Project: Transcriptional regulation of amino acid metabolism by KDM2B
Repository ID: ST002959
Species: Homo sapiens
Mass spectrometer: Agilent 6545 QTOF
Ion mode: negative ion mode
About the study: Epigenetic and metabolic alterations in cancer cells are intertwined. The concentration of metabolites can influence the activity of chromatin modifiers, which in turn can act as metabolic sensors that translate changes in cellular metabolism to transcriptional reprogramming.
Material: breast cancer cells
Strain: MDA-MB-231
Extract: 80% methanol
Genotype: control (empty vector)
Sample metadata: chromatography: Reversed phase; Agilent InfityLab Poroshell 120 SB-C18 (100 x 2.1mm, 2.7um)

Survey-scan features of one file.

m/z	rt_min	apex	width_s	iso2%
285.1065	2.03	8.5e4	4	-
410.0877	2.03	8.2e4	6	-
348.8980	2.03	6.7e4	4	-
253.0960	2.03	6.3e4	3	-
187.1079	2.03	5.4e4	3	-
350.8948	2.03	4.9e4	4	-
315.0963	2.03	4.8e4	4	-
266.0279	2.03	4.4e4	3	-
182.9904	2.04	2.1e5	7	-
346.0559	2.04	1.8e5	5	-
339.0803	2.04	1.7e5	3	-
150.9792	2.04	7.8e4	3	-
428.1653	2.04	5.0e4	5	-
569.5586	2.04	4.9e4	6	-
655.1089	2.05	2.2e5	6	16
665.0646	2.05	1.1e5	6	23
278.0256	2.05	1.1e5	5	-
354.0615	2.05	6.1e4	6	-
864.6432	2.05	5.8e4	3	-
600.1714	2.05	5.2e4	6	-
406.1836	2.05	4.5e4	4	-
338.0664	2.06	2.8e5	5	-
709.1208	2.06	2.7e5	5	17
292.0481	2.06	1.9e5	6	-
326.0494	2.06	1.5e5	4	-
649.0999	2.06	1.5e5	6	-
308.0155	2.06	1.4e5	7	-
322.0716	2.06	1.3e5	4	-
100.0753	2.06	1.1e5	3	-
917.2210	2.06	1.1e5	4	-
844.1722	2.06	9.3e4	4	-
231.0142	2.06	8.7e4	5	-
731.1033	2.06	8.4e4	6	-
365.9995	2.06	6.9e4	5	-
163.0235	2.06	6.8e4	5	-
273.0341	2.06	5.7e4	5	-
717.0346	2.06	5.6e4	5	-
928.2110	2.06	5.5e4	3	-
789.0891	2.06	5.2e4	5	-
497.0798	2.06	4.2e4	3	-
701.0402	2.06	3.9e4	5	-
274.0150	2.06	3.8e4	4	-
415.0764	2.06	3.7e4	5	-
517.1225	2.06	3.6e4	4	-
286.0334	2.07	3.8e5	6	-
102.0546	2.07	2.1e5	6	-
421.0844	2.07	1.7e5	5	-
397.0917	2.07	1.7e5	5	-
287.9809	2.07	1.4e5	4	-
272.0175	2.07	1.3e5	6	-
267.9966	2.07	1.1e5	6	-
98.9476	2.07	9.0e4	3	-
224.0325	2.07	8.1e4	6	-
822.1907	2.07	7.5e4	3	-
585.0218	2.07	6.2e4	6	-
84.9496	2.07	5.8e4	11	-
291.0517	2.07	5.7e4	7	-
214.0524	2.07	5.7e4	6	-
593.0205	2.07	5.3e4	4	-
126.0546	2.07	5.2e4	5	-
304.0609	2.07	5.1e4	4	-
217.0156	2.07	4.9e4	9	-
419.0739	2.07	4.5e4	3	-
300.0701	2.07	4.2e4	4	-
176.0239	2.09	1.5e5	7	-
277.0862	2.09	6.3e4	4	-
219.0310	2.09	4.9e4	26	-
293.0816	2.10	8.9e4	8	-
299.0373	2.11	3.4e5	6	-
391.1128	2.11	2.7e5	4	-
413.0941	2.11	9.1e4	4	-
424.1363	2.12	2.9e5	4	-
212.0556	2.12	1.7e5	4	-
531.1088	2.12	1.5e5	4	-
111.0185	2.12	1.3e5	12	-
359.0728	2.12	1.2e5	4	-
307.0604	2.12	1.0e5	6	-
357.0548	2.12	8.2e4	4	-
296.0771	2.12	7.9e4	4	-
341.0384	2.12	7.8e4	4	-
264.0278	2.12	7.0e4	6	-
230.0663	2.12	6.8e4	4	-
739.9743	2.12	6.0e4	5	-
586.1782	2.12	5.8e4	4	-
333.0935	2.12	5.8e4	4	-
253.9989	2.12	5.2e4	6	-
553.0892	2.12	5.0e4	4	-
316.1511	2.12	4.9e4	4	-
596.1336	2.12	3.9e4	3	-
216.0424	2.13	3.3e5	4	-
226.0718	2.13	2.8e5	4	-
262.0570	2.13	1.7e5	5	-
150.0548	2.13	1.4e5	4	-
205.0348	2.13	1.2e5	4	-
523.1173	2.13	1.1e5	4	-
300.0256	2.13	1.1e5	6	-
572.1174	2.13	1.0e5	4	-
278.0433	2.13	9.5e4	4	-
228.0873	2.13	7.9e4	4	-
131.0336	2.13	7.9e4	20	-
451.0367	2.13	7.2e4	4	-
461.0653	2.13	6.8e4	4	-
441.0809	2.13	6.7e4	4	-
163.0386	2.13	6.2e4	3	-
555.0553	2.13	6.0e4	4	-
542.2143	2.13	5.5e4	3	-
265.0497	2.13	5.1e4	6	-
327.0237	2.13	4.6e4	3	-
110.0234	2.14	2.2e5	6	-
325.9970	2.14	9.5e4	5	-
545.0989	2.14	8.6e4	5	-
404.0646	2.14	8.3e4	6	-
284.0410	2.14	7.3e4	5	-
338.9883	2.14	5.6e4	24	-
328.0474	2.14	3.9e4	4	-
663.1139	2.16	2.9e5	5	10
418.0406	2.16	2.4e5	6	-
435.1184	2.16	2.0e5	5	-
358.0184	2.16	1.2e5	6	-
400.0029	2.16	1.1e5	6	-
554.0466	2.16	4.0e4	5	-
440.0221	2.17	1.2e5	6	-
410.0314	2.17	1.0e5	6	-
498.0058	2.17	9.0e4	6	-
316.0420	2.17	7.8e4	7	-
685.0978	2.17	6.8e4	5	-
419.9869	2.17	5.5e4	6	-
667.1707	2.17	4.2e4	4	-
187.1079	2.17	3.9e4	4	-
99.0073	2.18	2.7e5	6	-
185.0059	2.18	2.3e5	6	-
330.0353	2.18	7.8e4	4	-
257.0275	2.18	6.6e4	4	-
214.9957	2.18	4.8e4	4	-
439.4811	2.18	3.8e4	4	-
294.0584	2.19	2.0e5	4	-
469.1063	2.20	7.3e4	6	-
259.0050	2.20	6.6e4	4	-
380.0932	2.20	4.0e4	7	-
283.0422	2.20	3.8e4	6	-
485.1013	2.22	2.4e5	6	9
584.1400	2.22	1.1e5	10	-
277.8606	2.22	1.0e5	3	-
279.8580	2.22	9.7e4	4	-
258.1459	2.22	4.3e4	4	-
624.1525	2.22	4.2e4	4	-
245.1141	2.23	1.3e5	5	-
261.0278	2.23	1.3e5	5	-
308.8492	2.23	7.3e4	3	-
310.8460	2.23	6.7e4	3	-
272.8724	2.23	6.0e4	4	-
274.8694	2.23	4.6e4	5	-
136.9084	2.23	4.1e4	8	-
147.0286	2.24	3.6e5	9	-
285.0733	2.24	2.8e5	5	-
154.9270	2.24	1.4e5	34	-
144.0289	2.24	1.2e5	4	-
361.0426	2.24	6.5e4	5	-
102.9553	2.25	3.5e5	34	-
92.9266	2.25	3.3e5	35	-
94.9235	2.25	2.3e5	35	-
164.9560	2.25	1.4e5	33	-
118.0496	2.25	1.2e5	54	-
180.8987	2.25	1.1e5	9	-
403.1297	2.25	6.9e4	5	-
163.0047	2.25	4.0e4	7	-
201.8014	2.26	1.8e5	6	-
132.9450	2.26	1.1e5	35	-
193.8146	2.26	9.4e4	6	-
453.0669	2.26	6.3e4	7	-
235.9260	2.27	1.4e5	9	-
205.8390	2.27	1.1e5	5	-
173.0057	2.27	9.7e4	9	-
213.8884	2.27	7.8e4	5	-
178.0156	2.27	7.1e4	70	-
206.0479	2.27	6.8e4	11	-
198.9357	2.27	5.8e4	10	-
401.0159	2.27	5.7e4	14	-
231.1348	2.27	5.4e4	4	-
170.8696	2.27	4.1e4	9	-
221.9021	2.27	4.1e4	27	-
223.8483	2.27	4.0e4	4	-
139.0059	2.28	6.5e4	7	-
225.8970	2.28	5.5e4	7	-
189.0205	2.31	1.7e5	62	-
378.0510	2.31	1.4e5	4	36
641.1917	2.31	1.1e5	3	11
440.0519	2.31	4.7e4	4	-
358.0480	2.31	4.2e4	5	-
418.0708	2.32	1.3e5	5	-
364.1192	2.32	7.6e4	5	-
410.0614	2.32	6.4e4	5	-
400.0332	2.32	5.9e4	5	-
217.1186	2.32	5.2e4	5	-
663.1742	2.32	3.9e4	3	-
773.1971	2.33	3.6e5	5	14
795.1795	2.33	4.9e4	4	16
289.0582	2.33	4.1e4	13	-
386.0956	2.34	1.2e5	5	-
336.0874	2.34	1.1e5	7	-
229.0824	2.34	8.9e4	4	-
356.0684	2.34	7.6e4	5	-
689.9964	2.34	7.3e4	6	15
203.0338	2.34	6.9e4	5	-
202.0375	2.34	5.0e4	5	-
123.0076	2.34	4.7e4	100	-
257.0781	2.35	3.2e5	4	-
276.0171	2.35	2.8e5	7	-
161.0252	2.35	1.8e5	14	-
220.0644	2.35	1.6e5	5	-
265.9886	2.35	1.4e5	6	-
166.0267	2.35	1.0e5	4	-
174.0444	2.35	9.4e4	42	-
361.1065	2.35	8.9e4	5	-
406.1043	2.35	8.5e4	5	-
513.0978	2.35	5.8e4	5	-
284.0253	2.35	4.7e4	6	-
120.0143	2.35	4.7e4	6	-
234.0785	2.35	4.4e4	4	-
262.0388	2.35	4.3e4	6	-
491.1933	2.35	4.2e4	4	-
363.1079	2.35	4.0e4	5	-
218.0302	2.35	4.0e4	4	-
160.8407	2.36	1.8e5	20	99
258.1458	2.36	1.2e5	4	-
260.0455	2.36	5.6e4	6	-
160.0970	2.36	5.1e4	2	-
112.0390	2.36	4.9e4	21	-
248.0234	2.36	4.0e4	19	-
127.0388	2.36	3.9e4	10	-
283.1644	2.36	3.8e4	5	-
267.9855	2.36	3.7e4	6	-
228.0637	2.36	3.7e4	33	-
245.1141	2.38	2.8e5	5	-
231.0983	2.38	8.5e4	6	-
98.9476	2.38	7.1e4	17	-
580.0309	2.38	5.0e4	69	-
180.9721	2.38	4.9e4	4	-
190.0170	2.39	2.8e5	6	-
290.9292	2.39	8.3e4	7	95
275.0099	2.39	4.1e4	8	-
309.1093	2.41	2.3e5	5	-
235.0716	2.42	4.4e4	3	-
360.0863	2.42	3.7e4	3	-
451.1023	2.43	2.9e5	4	4
441.0740	2.43	2.2e5	4	-
481.0918	2.43	1.3e5	4	-
348.0874	2.43	8.0e4	5	-
767.2363	2.43	7.3e4	3	-
246.0614	2.43	4.7e4	5	-
446.1095	2.43	4.3e4	4	-
519.0891	2.43	3.7e4	4	-
443.0706	2.44	8.7e4	4	-
136.9084	2.44	4.0e4	6	-
190.9277	2.45	2.4e5	3	-
235.9261	2.45	1.5e5	6	-
201.8015	2.45	8.8e4	5	-
207.9306	2.45	7.5e4	8	-
180.8987	2.45	7.4e4	4	-
205.8391	2.45	6.7e4	3	-
193.8146	2.45	4.5e4	4	-
225.8970	2.45	4.0e4	5	-
198.9358	2.46	6.8e4	5	-
106.0212	2.46	4.9e4	50	-
131.0336	2.46	4.5e4	2	-
252.0879	2.47	1.6e5	6	-
506.1557	2.47	8.4e4	7	-
262.1294	2.48	4.2e4	4	-
359.0923	2.49	2.0e5	6	-
292.0431	2.49	4.4e4	7	-
236.0927	2.49	4.3e4	4	-
290.9292	2.49	6.2e4	8	-
276.0173	2.52	2.5e5	8	-
198.0738	2.52	2.3e5	6	-
172.0606	2.52	1.9e5	4	-
162.0759	2.52	1.5e5	3	-
147.0096	2.52	1.5e5	8	-
361.1067	2.52	9.6e4	5	-
203.0337	2.52	6.9e4	5	-
260.0455	2.52	5.8e4	7	-
289.1046	2.52	5.0e4	3	-
120.0143	2.52	4.7e4	7	-
283.1643	2.52	4.6e4	5	-
192.0327	2.52	4.0e4	6	-
491.1932	2.52	3.8e4	4	-
231.1349	2.52	3.0e5	5	-
176.0362	2.52	2.8e5	132	-
190.9975	2.52	2.4e5	4	-
158.0132	2.52	1.3e5	126	-
207.0313	2.52	1.2e5	70	-
144.0338	2.52	1.1e5	36	-
265.9886	2.52	1.1e5	8	-
406.1043	2.52	8.7e4	6	-
433.1944	2.52	7.6e4	5	-
160.0970	2.52	7.1e4	3	-
180.9721	2.52	6.8e4	5	-
689.9967	2.52	6.4e4	7	-
292.9258	2.52	5.8e4	8	-
202.0376	2.52	5.7e4	5	-
284.0252	2.52	5.6e4	7	-
286.0539	2.52	5.0e4	4	-
217.0345	2.52	4.8e4	6	-
363.1077	2.52	4.3e4	6	-
226.0525	2.52	4.0e4	4	-
234.0785	2.52	3.9e4	4	-
360.0978	2.52	3.7e4	6	-
161.0252	2.53	1.8e5	5	-
205.0516	2.53	8.5e4	43	-
435.1186	2.53	8.2e4	6	-
162.9854	2.53	8.2e4	21	-
156.0654	2.53	4.6e4	6	-
295.0938	2.53	4.6e4	3	-
199.0716	2.54	8.7e4	5	-
275.0099	2.55	4.2e4	9	-
453.0763	2.56	5.0e4	5	-
321.0150	2.56	3.6e4	4	-
196.0722	2.57	2.1e5	5	-
146.0447	2.57	1.3e5	5	-
290.0886	2.58	8.0e4	6	-
485.1015	2.59	2.8e5	5	8
173.0447	2.59	9.7e4	9	-
293.0816	2.59	7.3e4	11	-
579.0283	2.60	2.6e5	82	-
305.0453	2.60	2.3e5	8	-
506.1558	2.64	1.8e5	5	-
133.0494	2.65	2.7e5	5	-
359.0923	2.65	1.0e5	5	-
173.0058	2.65	8.9e4	9	-
201.8015	2.66	1.7e5	9	-
178.9995	2.67	1.2e5	94	-
193.8146	2.67	8.8e4	9	-
213.8885	2.67	7.4e4	8	-
215.8677	2.67	5.0e4	5	-
209.8333	2.67	4.4e4	7	-
188.0243	2.67	3.9e4	28	-
205.8391	2.68	1.5e5	8	-
207.8360	2.68	1.3e5	6	-
221.8510	2.68	7.8e4	6	90
98.0233	2.69	2.2e5	8	-
277.0860	2.69	2.1e5	5	6
202.1078	2.69	1.7e5	7	-
129.0545	2.69	1.3e5	35	-
160.0240	2.69	8.4e4	7	-
364.1191	2.70	9.0e4	5	-
273.0726	2.71	5.0e4	5	-
337.0450	2.74	1.9e5	4	-
286.0507	2.74	1.3e5	5	-
317.0986	2.75	3.3e5	5	-
683.1676	2.75	1.0e5	5	11
436.0563	2.76	1.6e5	6	30
190.0010	2.76	1.1e5	59	-
779.1868	2.76	1.1e5	4	21
482.1457	2.76	7.7e4	6	-
556.0406	2.76	4.9e4	6	-
432.0164	2.76	3.9e4	4	-
468.4998	2.76	3.7e4	5	-
476.0763	2.77	2.0e5	5	-
414.0743	2.77	1.7e5	4	38
468.0672	2.77	5.2e4	6	-
477.0148	2.77	4.7e4	5	-
462.0495	2.77	4.3e4	5	-
272.0888	2.77	4.1e4	6	-
498.0584	2.77	4.1e4	6	-
415.2307	2.77	3.9e4	5	-
94.9935	2.78	8.3e4	3	-
479.0916	2.79	2.2e5	5	8
184.0607	2.80	1.4e5	6	-
102.0182	2.82	8.1e4	9	-
201.0874	2.82	4.6e4	3	-
281.9504	2.83	5.5e4	7	-
545.1685	2.83	4.6e4	6	-
259.8935	2.83	3.6e4	6	82
94.9236	2.86	1.0e5	14	-
219.0769	2.88	2.1e5	4	-
201.1235	2.88	1.3e5	4	-
302.0519	2.88	9.4e4	9	-
328.1170	2.89	1.4e5	17	28
88.0025	2.89	5.0e4	123	-
360.1275	2.89	3.7e4	16	-
164.9264	2.90	7.6e4	8	-
174.0445	2.90	7.2e4	9	-
215.8858	2.90	4.2e4	5	-
356.0692	2.91	4.8e4	5	39
144.0654	2.92	2.7e5	5	-
324.8620	2.92	4.6e4	6	-
322.0537	2.92	3.8e4	6	-
506.1561	2.93	1.7e5	5	-
102.9553	2.93	1.6e5	75	-
194.0347	2.93	1.1e5	30	-
322.8649	2.94	4.8e4	6	-
286.8876	2.94	4.1e4	7	-
193.0155	2.95	5.4e4	53	-
129.0180	2.97	2.8e5	6	-
313.0790	2.97	2.2e5	5	-
365.0500	2.97	2.1e5	5	-
571.1312	2.97	2.0e5	3	37
325.0318	2.97	2.0e5	5	36
298.0698	2.97	1.3e5	5	-
330.0696	2.97	9.0e4	4	-
557.1366	2.97	8.0e4	3	-
